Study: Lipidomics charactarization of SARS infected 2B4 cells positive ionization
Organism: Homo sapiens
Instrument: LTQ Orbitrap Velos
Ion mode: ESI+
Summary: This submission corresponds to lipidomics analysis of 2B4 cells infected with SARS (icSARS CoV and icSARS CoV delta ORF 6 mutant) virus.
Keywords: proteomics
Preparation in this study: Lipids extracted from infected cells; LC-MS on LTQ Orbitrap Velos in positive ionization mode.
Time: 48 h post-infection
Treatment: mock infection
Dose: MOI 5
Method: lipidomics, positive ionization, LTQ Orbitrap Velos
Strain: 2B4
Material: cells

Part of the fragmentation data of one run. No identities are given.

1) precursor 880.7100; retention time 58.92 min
Small (<5%) | 821.7574; 862.6797
Medium (5-20%) | 184.9895; 579.6440; 793.5557; 863.5538
Large (>20%) | 184.0406; 739.7012

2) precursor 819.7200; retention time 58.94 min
Small (<5%) | 800.8539
Medium (5-20%) | 186.0169; 801.7524
Large (>20%) | 184.0005; 185.0217

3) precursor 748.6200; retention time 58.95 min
Medium (5-20%) | 185.0051; 385.2635; 607.5996; 730.5455
Large (>20%) | 184.0351; 364.2606

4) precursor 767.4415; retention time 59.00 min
Small (<5%) | 185.0076; 643.6297; 724.5313
Medium (5-20%) | 339.9858; 625.6086; 627.5925; 642.7429; 708.5276; 711.6136
Large (>20%) | 184.0150; 375.3666; 393.3664; 626.5696; 707.5406; 750.2380

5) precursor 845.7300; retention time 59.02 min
Small (<5%) | 186.0321; 683.7794; 786.6381
Medium (5-20%) | 660.6554; 827.5659
Large (>20%) | 184.0111; 184.9962

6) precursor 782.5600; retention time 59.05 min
Medium (5-20%) | 599.5355; 641.6369; 657.6829; 658.6749; 724.5232
Large (>20%) | 184.0099; 723.5258

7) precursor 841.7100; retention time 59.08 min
Small (<5%) | 679.7033
Medium (5-20%) | 656.6150; 780.6486; 783.6370; 823.7159
Large (>20%) | 183.9876; 781.6674; 782.6634

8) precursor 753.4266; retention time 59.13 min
Small (<5%) | 365.2624; 390.3216; 697.6695; 709.6379
Medium (5-20%) | 339.9872; 362.2543; 364.2496; 612.5723; 734.6071
Large (>20%) | 361.3411; 379.3689; 392.2955; 393.2943; 735.7584; 736.4709

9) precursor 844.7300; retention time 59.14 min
Small (<5%) | 785.6177
Medium (5-20%) | 185.0066; 659.6415; 825.7915; 826.7703
Large (>20%) | 184.0294

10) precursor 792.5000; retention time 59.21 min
Small (<5%) | 323.0772; 668.6985
Medium (5-20%) | 184.9789; 321.9833; 417.4536; 521.5074; 605.6005; 606.6177; 733.5393; 774.5708
Large (>20%) | 184.0081; 418.4526; 435.5020; 436.4684; 607.5917; 651.5964; 775.4843

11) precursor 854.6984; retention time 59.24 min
Medium (5-20%) | 712.6697; 794.7372; 795.6140; 796.6443
Large (>20%) | 184.0132; 713.6796

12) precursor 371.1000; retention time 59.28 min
Small (<5%) | 266.9986; 299.0602
Medium (5-20%) | 91.0572; 268.9775
Large (>20%) | 285.0088; 355.0690

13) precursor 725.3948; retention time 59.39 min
Medium (5-20%) | 333.3054; 340.0467; 601.5659; 627.5934; 669.5103; 682.6422
Large (>20%) | 351.3237; 361.2499; 362.2547; 364.2468; 365.2452; 666.4935; 707.5232; 708.4099

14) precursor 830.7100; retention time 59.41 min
Small (<5%) | 811.8107
Medium (5-20%) | 185.0317; 771.5743; 812.7618
Large (>20%) | 184.0208; 668.6901; 689.6882

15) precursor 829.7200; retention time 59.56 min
Medium (5-20%) | 184.9247
Large (>20%) | 184.0239; 688.6885; 811.7847

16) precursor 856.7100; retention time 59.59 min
Medium (5-20%) | 184.9481; 694.8109; 769.6069; 796.6435; 838.7640
Large (>20%) | 184.0121; 715.6928; 797.6303

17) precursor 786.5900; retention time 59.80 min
Medium (5-20%) | 339.2729; 364.2411; 420.3121; 474.3702
Large (>20%) | 184.0161; 392.2637; 395.3177; 448.3366; 768.6711

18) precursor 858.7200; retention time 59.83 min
Small (<5%) | 474.4739; 771.6063
Medium (5-20%) | 184.9847; 283.0496; 673.5868; 696.7416; 717.7726; 799.6049; 815.6312; 840.7892
Large (>20%) | 184.0072

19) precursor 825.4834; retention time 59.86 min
Medium (5-20%) | 549.5295; 550.5253; 551.5087; 552.4954; 644.7121; 645.7087; 662.6943; 663.7736; 684.6464; 807.5947
Large (>20%) | 184.0421; 451.4653; 765.6609; 766.6483; 808.5051

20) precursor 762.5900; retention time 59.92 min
Small (<5%) | 762.5986
Medium (5-20%) | 186.0120
Large (>20%) | 183.9990; 185.0034; 577.5307

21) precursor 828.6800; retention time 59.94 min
Small (<5%) | 769.6141
Medium (5-20%) | 629.6077; 666.7531; 810.7361
Large (>20%) | 184.0200; 687.6717

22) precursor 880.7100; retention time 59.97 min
Large (>20%) | 184.0729; 880.7089

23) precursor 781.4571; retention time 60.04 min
Small (<5%) | 184.0185; 420.3074; 640.5892
Medium (5-20%) | 339.9703; 392.2817; 657.6768; 721.4996
Large (>20%) | 389.3969; 407.4049; 656.6704; 764.2770

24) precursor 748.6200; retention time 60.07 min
Small (<5%) | 748.6247
Medium (5-20%) | 184.9917; 385.2445; 730.6034
Large (>20%) | 184.0072; 364.2424; 607.5895

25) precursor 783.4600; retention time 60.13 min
Small (<5%) | 629.5892
Medium (5-20%) | 339.9656; 341.0791; 342.0027; 390.4201; 600.5679; 642.6414; 658.6871; 765.5715
Large (>20%) | 184.0355; 391.4078; 407.4185; 408.3981; 409.4448; 599.6204; 723.5474; 724.5395; 766.4528

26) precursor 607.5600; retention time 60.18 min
Small (<5%) | 165.0906; 323.2794; 325.2966; 552.0595
Medium (5-20%) | 137.0789; 151.0893; 239.1979; 249.2166; 265.2209; 266.2241; 268.1889; 495.2569; 589.6403
Large (>20%) | 267.2181; 551.3266

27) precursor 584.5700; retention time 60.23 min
Small (<5%) | 244.1706; 317.3231
Large (>20%) | 298.3100; 299.3130; 300.3161; 311.2941; 312.2970; 313.3002

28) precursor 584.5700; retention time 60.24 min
Small (<5%) | 273.3202
Medium (5-20%) | 244.1663; 524.4646
Large (>20%) | 298.2877; 299.2786; 300.2684; 311.2491; 312.2603; 313.2809; 566.5356; 567.5128

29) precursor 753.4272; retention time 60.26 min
Small (<5%) | 710.5351
Medium (5-20%) | 339.9807; 364.2291; 365.2027; 389.3687; 390.3065; 612.5505; 696.5793; 697.5594; 709.5427; 734.7673; 736.5482
Large (>20%) | 361.2940; 362.2498; 379.3383; 392.2803; 393.2809; 735.6804

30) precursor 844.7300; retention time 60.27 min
Small (<5%) | 506.2430; 665.7532; 703.6896
Medium (5-20%) | 185.0394; 505.2270; 785.6282; 826.7531
Large (>20%) | 184.0455; 659.6498; 682.7397

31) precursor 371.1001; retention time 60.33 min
Small (<5%) | 149.0445; 266.9986; 281.0503
Medium (5-20%) | 91.0573; 268.9776; 299.0608
Large (>20%) | 285.0089; 355.0690

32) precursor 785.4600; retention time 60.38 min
Small (<5%) | 342.8959; 600.5275; 601.5296; 741.5979
Medium (5-20%) | 184.9710; 341.9628; 389.4012; 390.3699; 392.3449; 393.3524; 407.3836; 410.4750; 411.3785; 724.5005; 726.5212; 767.6856
Large (>20%) | 183.9933; 391.3727; 408.3969; 409.3893; 725.5102; 768.4665

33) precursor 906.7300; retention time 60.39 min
Small (<5%) | 620.5258
Medium (5-20%) | 185.0187; 429.0708; 605.4117; 607.6587; 646.5557; 770.7229; 821.6152; 847.7067; 888.6848
Large (>20%) | 183.9722; 765.8188

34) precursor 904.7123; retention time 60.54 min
Small (<5%) | 819.5538; 844.6241
Medium (5-20%) | 358.3315; 594.6064; 603.6620; 605.5731; 721.7264; 768.5640; 886.8028; 887.9179
Large (>20%) | 183.9978; 763.6823; 845.6832

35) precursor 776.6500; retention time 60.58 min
Small (<5%) | 387.2735
Medium (5-20%) | 185.0076; 390.2519; 577.5331; 635.6569; 758.5697
Large (>20%) | 183.9967; 385.2369; 392.2904; 591.5496

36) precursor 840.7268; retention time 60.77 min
Small (<5%) | 207.9970; 294.3078; 660.6682
Medium (5-20%) | 236.0281; 635.6546; 655.5638; 678.6729; 775.5405; 780.6251
Large (>20%) | 146.9814; 184.0729; 292.2990; 293.3019; 656.6302; 657.6333; 781.6249

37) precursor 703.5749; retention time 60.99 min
Small (<5%) | 340.2797
Medium (5-20%) | 364.2551; 365.2408
Large (>20%) | 183.9947; 685.5983

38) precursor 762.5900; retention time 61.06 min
Medium (5-20%) | 186.0203; 621.6544
Large (>20%) | 184.0212; 185.0141; 577.5482

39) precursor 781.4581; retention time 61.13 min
Small (<5%) | 392.2798; 657.7202; 722.5494
Medium (5-20%) | 339.9938; 656.6411; 763.7941
Large (>20%) | 389.4008; 407.3962; 764.4396

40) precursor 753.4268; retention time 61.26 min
Small (<5%) | 389.2663; 696.6407; 709.6298
Medium (5-20%) | 339.9401; 364.2515; 365.2532; 390.2748; 612.5484; 710.6268; 734.6100
Large (>20%) | 361.3108; 362.2205; 379.3507; 392.2765; 393.2903; 697.5674; 735.6074; 736.4021
